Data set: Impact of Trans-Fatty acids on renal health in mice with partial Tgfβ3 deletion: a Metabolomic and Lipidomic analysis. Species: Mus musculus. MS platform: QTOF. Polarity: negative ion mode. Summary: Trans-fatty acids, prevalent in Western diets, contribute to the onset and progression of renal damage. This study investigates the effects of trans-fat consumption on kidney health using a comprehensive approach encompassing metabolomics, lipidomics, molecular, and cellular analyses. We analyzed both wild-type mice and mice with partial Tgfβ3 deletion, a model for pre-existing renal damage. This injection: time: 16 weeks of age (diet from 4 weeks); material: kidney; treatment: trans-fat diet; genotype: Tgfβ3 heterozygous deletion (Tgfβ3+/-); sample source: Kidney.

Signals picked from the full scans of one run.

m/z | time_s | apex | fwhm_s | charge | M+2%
374.954 | 1465 | 1.0e3 | 25 | - | -
233.944 | 1466 | 9.9e2 | 8 | - | -
178.911 | 1466 | 9.5e2 | 85 | - | -
489.827 | 1466 | 9.4e2 | 16 | - | -
240.062 | 1466 | 8.7e2 | 16 | - | -
938.933 | 1467 | 1.5e3 | 305 | - | -
336.870 | 1467 | 1.1e3 | 12 | - | -
862.684 | 1468 | 1.2e3 | 9 | - | -
790.957 | 1468 | 9.3e2 | 136 | - | -
185.925 | 1468 | 9.2e2 | 32 | - | -
310.962 | 1469 | 9.8e2 | 61 | - | -
250.145 | 1471 | 1.1e3 | 87 | - | -
482.816 | 1471 | 9.3e2 | 25 | - | -
290.935 | 1472 | 1.1e3 | 121 | - | -
178.951 | 1473 | 1.7e3 | 21 | - | -
178.977 | 1474 | 1.4e3 | 56 | - | -
458.863 | 1474 | 8.7e2 | 41 | - | -
180.903 | 1476 | 2.7e3 | 26 | - | -
260.916 | 1476 | 1.3e3 | 194 | - | -
152.898 | 1476 | 1.1e3 | 8 | - | -
213.917 | 1476 | 9.9e2 | 15 | - | -
254.934 | 1479 | 1.5e3 | 79 | - | -
351.905 | 1479 | 8.9e2 | 4 | - | -
148.955 | 1480 | 1.2e3 | 11 | - | -
152.900 | 1481 | 1.2e3 | 103 | - | -
355.029 | 1481 | 1.1e3 | 11 | - | -
191.930 | 1481 | 9.9e2 | 5 | - | -
680.056 | 1481 | 9.5e2 | 19 | - | -
384.863 | 1482 | 8.8e2 | 29 | - | -
174.933 | 1482 | 8.6e2 | 18 | - | -
143.938 | 1483 | 1.3e3 | 66 | - | -
375.951 | 1484 | 1.2e3 | 33 | - | -
459.002 | 1484 | 9.0e2 | 14 | - | -
336.873 | 1485 | 1.0e3 | 20 | - | -
162.932 | 1485 | 9.7e2 | 38 | - | -
227.967 | 1485 | 9.3e2 | 17 | - | -
175.910 | 1485 | 8.9e2 | 11 | - | -
718.852 | 1486 | 9.1e2 | 96 | - | -
180.900 | 1487 | 2.6e3 | 4 | - | -
160.976 | 1487 | 2.3e3 | 18 | - | -
